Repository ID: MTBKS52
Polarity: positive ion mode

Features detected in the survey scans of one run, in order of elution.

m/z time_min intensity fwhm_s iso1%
265.965 16.40 4.4e1 16 -
496.483 16.40 2.0e1 8 -
684.660 16.40 1.5e1 10 -
508.487 16.41 2.8e1 6 -
129.987 16.41 2.3e1 5 -
553.552 16.41 2.1e1 3 -
112.085 16.41 1.8e1 3 -
480.444 16.41 1.3e1 4 -
550.528 16.41 3.9e1 6 -
624.638 16.41 3.4e1 10 65
656.614 16.41 2.4e1 6 -
607.611 16.41 2.3e1 4 -
626.674 16.41 1.8e1 4 -
639.660 16.41 1.6e1 9 -
359.246 16.41 1.4e1 5 -
257.136 16.41 1.1e1 7 -
557.482 16.41 1.1e1 4 -
636.646 16.42 4.5e1 5 -
576.558 16.42 3.6e1 7 -
593.579 16.42 3.0e1 6 -
603.575 16.42 1.9e1 5 -
471.329 16.42 1.9e1 7 -
535.502 16.42 1.6e1 5 -
136.023 16.42 1.4e1 10 -
881.627 16.42 1.3e1 3 -
550.541 16.43 4.1e1 3 45
215.127 16.43 3.3e1 17 -
621.612 16.43 2.8e1 8 -
645.612 16.43 2.2e1 5 -
383.287 16.43 1.6e1 2 -
186.150 16.43 1.4e1 8 -
609.618 16.44 3.4e1 12 -
633.612 16.44 3.0e1 5 -
598.519 16.44 1.9e1 6 -
531.407 16.44 1.7e1 5 -
668.620 16.44 1.6e1 6 -
540.553 16.45 3.7e1 6 -
635.632 16.45 3.0e1 10 -
649.645 16.45 2.9e1 6 -
537.523 16.45 2.2e1 6 -
113.967 16.45 1.4e1 5 -
685.664 16.45 1.2e1 3 -
362.936 16.45 1.1e1 6 -
648.639 16.46 4.1e1 7 -
546.494 16.46 1.7e1 4 -
494.471 16.46 1.6e1 4 -
587.520 16.46 1.0e1 6 -
562.541 16.46 3.7e1 5 -
630.608 16.46 3.3e1 7 -
129.991 16.46 2.7e1 6 -
569.586 16.46 2.4e1 8 -
647.636 16.46 2.0e1 4 -
637.645 16.47 3.4e1 7 -
664.684 16.47 3.2e1 9 -
658.622 16.47 2.5e1 7 -
703.701 16.47 1.4e1 5 -
617.469 16.47 1.3e1 3 -
651.669 16.48 2.6e1 12 -
553.541 16.48 2.2e1 4 -
112.088 16.48 2.0e1 9 -
663.659 16.48 1.9e1 4 -
486.504 16.48 1.4e1 2 -
521.488 16.48 1.3e1 5 -
632.608 16.49 4.7e1 6 -
650.654 16.49 3.6e1 11 -
616.581 16.49 3.3e1 4 -
652.673 16.49 3.0e1 7 -
430.922 16.49 2.5e1 4 -
273.169 16.50 4.1e1 25 -
604.576 16.50 4.0e1 4 -
522.505 16.50 3.4e1 12 -
182.193 16.50 2.3e1 4 -
555.565 16.50 2.0e1 3 -
547.496 16.50 1.4e1 3 -
139.988 16.51 4.0e1 3 -
621.434 16.51 3.1e1 7 -
597.620 16.51 2.0e1 5 -
586.523 16.51 1.8e1 7 -
530.460 16.51 1.5e1 4 -
173.080 16.51 1.3e1 9 -
566.571 16.52 5.0e1 7 -
590.558 16.52 4.6e1 8 -
596.609 16.52 4.3e1 7 -
560.507 16.52 3.0e1 10 -
583.602 16.52 1.8e1 8 -
534.497 16.52 2.7e1 4 -
506.473 16.52 2.2e1 7 -
484.484 16.52 1.6e1 5 -
1199.792 16.52 1.5e1 5 -
124.087 16.52 1.2e1 15 -
470.474 16.52 9.2e0 4 -
610.618 16.53 4.1e1 4 -
607.596 16.53 3.5e1 7 -
526.538 16.53 3.2e1 18 -
662.657 16.53 3.1e1 5 -
674.654 16.53 3.0e1 6 54
522.494 16.53 2.8e1 5 -
383.276 16.53 1.5e1 3 -
587.544 16.53 1.5e1 6 -
559.512 16.53 1.4e1 4 -
170.096 16.53 1.3e1 19 -
525.528 16.53 1.2e1 4 -
538.533 16.54 5.0e1 27 -
604.583 16.54 4.9e1 6 -
646.639 16.54 3.2e1 4 -
546.508 16.54 2.6e1 8 -
182.190 16.54 2.5e1 3 -
645.608 16.54 1.9e1 5 -
684.632 16.54 1.8e1 7 -
362.930 16.54 1.8e1 3 -
185.117 16.54 1.2e1 5 -
693.709 16.54 1.1e1 8 -
674.667 16.55 3.2e1 11 50
600.548 16.55 2.6e1 9 -
642.599 16.55 2.4e1 11 -
139.991 16.55 2.4e1 9 -
617.578 16.55 1.6e1 5 -
687.664 16.55 1.3e1 3 -
540.546 16.56 3.8e1 3 -
636.650 16.56 3.6e1 5 -
678.687 16.56 2.8e1 19 -
665.679 16.56 1.7e1 3 -
471.333 16.56 1.5e1 3 -
658.633 16.57 3.2e1 12 -
574.531 16.57 3.0e1 13 -
597.609 16.57 2.2e1 8 -
633.616 16.57 2.0e1 7 -
485.357 16.57 1.9e1 5 -
469.932 16.57 1.9e1 7 -
624.645 16.57 3.7e1 9 -
553.548 16.57 2.1e1 3 -
591.578 16.57 2.0e1 5 -
508.478 16.57 2.0e1 7 -
629.586 16.57 1.5e1 3 -
644.613 16.58 3.9e1 11 -
146.985 16.58 3.4e1 8 -
588.547 16.58 3.3e1 5 -
638.661 16.58 3.1e1 3 -
609.617 16.58 2.8e1 9 -
704.709 16.58 2.4e1 4 -
567.580 16.58 2.4e1 4 -
628.588 16.58 2.3e1 6 -
217.106 16.58 2.2e1 3 -
520.487 16.58 1.9e1 7 -
718.734 16.58 1.3e1 7 -
518.473 16.58 1.1e1 5 -
490.434 16.58 1.1e1 4 -
605.889 16.58 1.0e1 7 -
545.376 16.58 9.1e0 4 -
576.547 16.59 5.1e1 15 34
676.674 16.59 3.0e1 5 -
593.584 16.59 2.9e1 4 -
616.582 16.59 2.7e1 2 -
633.444 16.59 1.8e1 3 -
359.237 16.59 1.6e1 5 -
102.077 16.59 1.4e1 4 -
578.575 16.60 5.0e1 3 -
441.304 16.60 3.8e1 6 -
610.633 16.60 3.5e1 2 -
567.570 16.60 3.0e1 15 -
662.660 16.60 2.8e1 6 -
487.359 16.60 2.0e1 9 -
556.584 16.60 1.5e1 5 -
646.617 16.61 4.2e1 8 -
574.542 16.61 2.1e1 3 -
688.677 16.61 2.0e1 6 -
661.649 16.62 2.2e1 3 -
569.595 16.62 2.0e1 5 -
457.308 16.62 1.8e1 7 -
592.578 16.63 5.1e1 7 -
129.988 16.63 3.2e1 9 -
614.577 16.63 2.4e1 4 -
555.565 16.63 1.9e1 6 -
170.100 16.63 1.8e1 4 -
673.648 16.63 1.7e1 4 -
626.209 16.63 1.3e1 3 -
634.884 16.63 1.2e1 5 -
594.600 16.63 4.7e1 5 53
532.492 16.63 2.1e1 4 -
732.755 16.63 1.0e1 4 -
635.631 16.64 3.2e1 5 -
621.626 16.64 2.8e1 6 -
600.546 16.64 2.0e1 7 -
631.605 16.64 1.8e1 10 -
622.629 16.65 4.6e1 16 -
550.529 16.65 3.3e1 5 -
338.339 16.65 2.4e1 5 -
575.537 16.65 2.1e1 9 -
304.306 16.65 1.2e1 3 -
124.087 16.65 1.1e1 7 -
579.565 16.66 3.0e1 8 -
652.666 16.66 2.9e1 7 -
548.522 16.66 2.8e1 4 57
485.367 16.66 2.1e1 5 -
496.477 16.66 1.7e1 4 -
182.989 16.66 1.6e1 4 -
707.733 16.66 1.0e1 4 -
399.315 16.67 2.9e1 10 -
638.207 16.67 2.2e1 4 -
401.940 16.67 1.7e1 7 -
555.581 16.67 1.5e1 6 -
556.590 16.67 1.4e1 6 -
547.485 16.67 1.2e1 4 -
634.625 16.68 5.1e1 14 -
621.430 16.68 2.3e1 7 -
591.569 16.68 2.2e1 6 -
718.722 16.68 1.4e1 7 -
529.547 16.68 9.7e0 4 -
604.589 16.68 4.8e1 8 -
610.620 16.68 3.6e1 6 -
510.501 16.68 2.4e1 6 -
480.455 16.68 1.6e1 4 -
570.600 16.68 1.6e1 4 -
594.605 16.69 5.0e1 5 -
273.174 16.69 4.1e1 4 -
541.561 16.69 2.0e1 6 -
436.355 16.70 3.2e1 3 -
662.662 16.70 3.2e1 7 -
508.496 16.70 2.1e1 8 -
631.583 16.70 2.0e1 4 -
416.281 16.70 1.2e1 3 -
676.669 16.71 3.0e1 5 -
690.682 16.71 2.4e1 4 -
520.495 16.71 1.6e1 6 -
184.987 16.71 1.3e1 5 -
197.976 16.71 1.2e1 8 -
621.615 16.72 2.5e1 4 -
167.039 16.72 2.3e1 3 -
534.514 16.72 2.3e1 6 -
359.241 16.72 1.7e1 8 -
677.684 16.72 1.7e1 6 -
617.578 16.72 1.6e1 9 -
139.990 16.72 1.4e1 4 -
501.363 16.72 1.1e1 3 -
575.402 16.72 1.0e1 4 -
371.319 16.73 3.7e1 3 -
634.634 16.73 3.6e1 4 -
550.541 16.73 3.4e1 3 -
674.649 16.73 2.7e1 5 -
548.531 16.73 2.6e1 5 -
546.510 16.73 2.4e1 5 -
304.974 16.73 2.3e1 5 -
638.221 16.73 2.2e1 9 -
471.339 16.73 1.9e1 4 -
570.585 16.73 1.7e1 6 -
217.106 16.73 1.5e1 6 -
645.623 16.73 1.4e1 3 -
511.492 16.73 1.4e1 8 -
673.649 16.73 1.4e1 4 -
331.215 16.73 1.2e1 2 -
712.683 16.73 1.2e1 4 -
494.480 16.73 1.1e1 4 -
618.606 16.73 4.7e1 6 -
648.651 16.73 3.7e1 4 -
660.645 16.73 3.4e1 25 -
581.588 16.73 3.2e1 12 -
536.513 16.73 3.1e1 8 -
615.149 16.73 2.9e1 7 -
623.632 16.73 2.0e1 5 -
640.197 16.73 1.9e1 4 -
537.907 16.73 1.3e1 4 -
506.466 16.73 1.3e1 6 -
102.128 16.74 2.5e1 22 -
626.201 16.74 2.1e1 3 -
647.630 16.74 2.0e1 11 -
597.604 16.74 2.0e1 3 -
473.349 16.74 1.7e1 5 -
616.578 16.75 3.1e1 7 -
692.701 16.75 2.4e1 9 -
547.502 16.75 2.0e1 4 -
570.464 16.75 9.7e0 5 -
355.287 16.76 2.3e1 8 -
656.624 16.76 2.0e1 5 -
401.948 16.76 2.0e1 4 -
112.088 16.76 1.9e1 10 -
700.676 16.76 1.6e1 4 -
186.153 16.76 1.4e1 4 -
612.637 16.76 1.2e1 5 -
614.174 16.76 1.0e1 4 -
229.143 16.77 3.6e1 23 -
562.533 16.77 3.5e1 16 -
399.313 16.77 2.7e1 4 -
560.519 16.77 2.2e1 6 -
561.526 16.77 2.0e1 5 -
355.278 16.77 1.7e1 7 -
523.495 16.77 1.7e1 5 -
589.548 16.77 1.6e1 5 -
544.489 16.77 1.4e1 11 -
540.549 16.78 3.6e1 6 -
512.515 16.78 1.9e1 3 -
583.605 16.78 1.7e1 9 -
718.719 16.78 1.5e1 5 -
479.329 16.78 9.9e0 4 -
554.565 16.79 4.5e1 21 -
564.546 16.79 4.1e1 10 -
582.589 16.79 3.4e1 3 -
574.544 16.79 2.6e1 4 -
577.547 16.79 2.4e1 4 -
383.273 16.79 1.7e1 4 -
521.491 16.79 1.4e1 5 -
622.455 16.79 1.2e1 4 -
401.938 16.79 2.4e1 4 -
578.564 16.80 5.1e1 16 -
604.576 16.80 4.8e1 10 -
542.556 16.80 3.2e1 4 -
607.596 16.80 3.0e1 8 -
619.596 16.80 2.3e1 5 -
600.554 16.80 2.1e1 7 -
217.107 16.80 2.0e1 4 -
515.361 16.80 1.9e1 7 -
670.633 16.80 1.8e1 5 -
644.620 16.81 3.6e1 6 -
595.592 16.81 2.9e1 6 -
548.515 16.81 2.7e1 10 -
628.587 16.81 2.2e1 6 -
652.678 16.81 2.2e1 4 -
649.640 16.81 1.9e1 6 -
552.546 16.82 4.7e1 14 -
534.495 16.82 2.7e1 6 -
146.980 16.82 2.7e1 4 -
581.575 16.82 2.4e1 5 -
279.164 16.82 1.7e1 3 -
326.879 16.82 1.6e1 9 -
532.481 16.82 1.5e1 7 -
494.465 16.82 1.3e1 4 -
509.492 16.82 1.1e1 4 -
570.609 16.82 1.1e1 4 -
646.627 16.83 4.5e1 10 -
636.650 16.83 3.8e1 6 54
568.586 16.83 3.5e1 3 -
111.022 16.83 2.1e1 7 -
599.508 16.83 1.3e1 4 -
610.625 16.84 4.8e1 8 -
129.990 16.84 3.5e1 3 -
551.538 16.84 2.3e1 9 -
663.462 16.84 1.7e1 4 -
561.521 16.84 1.6e1 8 -
157.085 16.84 1.2e1 6 -
744.726 16.84 1.1e1 4 -
527.534 16.84 1.1e1 7 -
596.603 16.84 3.8e1 5 -
522.508 16.84 3.1e1 12 -
558.508 16.84 1.6e1 7 -
547.486 16.84 1.1e1 4 -
508.929 16.84 1.0e1 4 -
590.574 16.85 4.8e1 4 -
624.646 16.85 3.2e1 9 -
595.604 16.85 2.4e1 8 -
600.538 16.85 2.0e1 6 -
767.476 16.85 1.6e1 5 -
689.666 16.85 1.1e1 5 -
634.887 16.85 1.0e1 3 -
563.544 16.86 2.2e1 6 -
397.288 16.86 1.7e1 4 -
549.526 16.86 1.6e1 9 -
510.499 16.87 2.5e1 7 -
539.537 16.87 2.1e1 6 -
525.530 16.87 1.8e1 8 -
457.296 16.87 1.8e1 4 -
567.355 16.87 1.4e1 6 -
500.525 16.87 1.0e1 10 -
590.566 16.88 4.7e1 22 -
568.575 16.88 4.4e1 6 -
273.169 16.88 4.2e1 14 -
621.435 16.88 3.9e1 7 -
658.633 16.88 2.8e1 7 -
520.489 16.88 2.3e1 4 -
765.483 16.88 1.5e1 8 -
703.711 16.88 1.4e1 4 -
653.678 16.88 1.3e1 4 -
259.157 16.88 1.3e1 7 -
701.663 16.88 1.1e1 4 -
359.246 16.88 1.1e1 4 -
616.583 16.89 3.5e1 9 63
624.630 16.89 3.5e1 6 -
399.312 16.89 3.3e1 9 -
574.533 16.89 3.0e1 9 -
605.575 16.89 3.0e1 8 -
690.695 16.89 2.5e1 4 68
469.922 16.89 2.2e1 6 -
401.933 16.89 2.1e1 6 -
197.973 16.89 1.5e1 6 -
822.531 16.89 1.3e1 6 -
585.501 16.89 1.1e1 5 -
592.574 16.90 4.8e1 4 -
524.513 16.90 3.0e1 6 -
565.545 16.90 2.4e1 5 -
688.674 16.90 2.3e1 5 -
355.282 16.90 2.2e1 4 -
577.547 16.90 1.9e1 5 -
566.881 16.90 1.6e1 4 -
484.488 16.90 1.3e1 4 -
147.935 16.90 1.3e1 4 -
605.915 16.90 1.1e1 4 -
326.883 16.90 1.0e1 4 -
809.860 16.90 9.1e0 3 -
636.637 16.90 4.7e1 6 -
554.560 16.90 4.0e1 5 -
660.642 16.90 3.9e1 5 -
618.592 16.90 3.9e1 8 -
